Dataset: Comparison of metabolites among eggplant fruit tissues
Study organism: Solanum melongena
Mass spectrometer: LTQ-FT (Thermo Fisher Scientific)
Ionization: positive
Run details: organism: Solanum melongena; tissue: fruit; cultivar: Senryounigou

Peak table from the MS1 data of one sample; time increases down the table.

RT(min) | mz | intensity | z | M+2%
3.43 | 1139.615 | 3.2e2 | - | -
3.49 | 541.282 | 7.7e2 | - | -
3.54 | 811.330 | 4.5e2 | - | -
3.59 | 378.016 | 1.2e3 | - | -
3.59 | 308.001 | 5.8e2 | - | -
3.59 | 609.333 | 2.1e2 | - | -
3.64 | 377.033 | 3.8e2 | - | -
3.64 | 1120.650 | 3.0e2 | - | -
3.69 | 436.343 | 8.3e2 | - | -
3.69 | 570.325 | 4.8e2 | - | -
3.74 | 391.296 | 5.0e2 | - | -
3.79 | 551.352 | 2.3e3 | 2 | -
3.79 | 1494.694 | 6.1e2 | - | -
3.79 | 1361.264 | 5.7e2 | - | -
3.79 | 1103.792 | 5.1e2 | - | -
3.79 | 540.927 | 3.9e2 | - | -
3.79 | 810.215 | 2.5e2 | - | -
3.85 | 1103.624 | 5.0e2 | - | -
3.85 | 1118.852 | 4.7e2 | - | -
3.85 | 379.029 | 4.1e2 | - | -
3.85 | 405.431 | 2.3e2 | - | -
3.90 | 382.029 | 8.2e2 | - | -
3.90 | 377.041 | 8.1e2 | - | -
3.90 | 391.274 | 5.2e2 | - | -
3.90 | 379.049 | 4.7e2 | - | -
3.90 | 1140.702 | 4.2e2 | - | -
3.90 | 810.287 | 3.5e2 | 2 | -
3.90 | 405.187 | 3.2e2 | - | -
3.95 | 570.828 | 6.2e2 | - | -
3.95 | 551.330 | 4.8e2 | - | -
3.95 | 755.064 | 4.2e2 | - | -
3.95 | 540.625 | 2.1e2 | - | -
4.00 | 608.774 | 7.9e2 | - | -
4.00 | 117.589 | 3.4e2 | - | -
4.00 | 1119.601 | 2.8e2 | - | -
4.05 | 1119.697 | 1.4e3 | - | -
4.05 | 376.019 | 1.3e3 | - | -
4.05 | 392.288 | 5.4e2 | - | -
4.10 | 810.899 | 9.1e2 | - | -
4.16 | 1133.747 | 4.5e2 | - | -
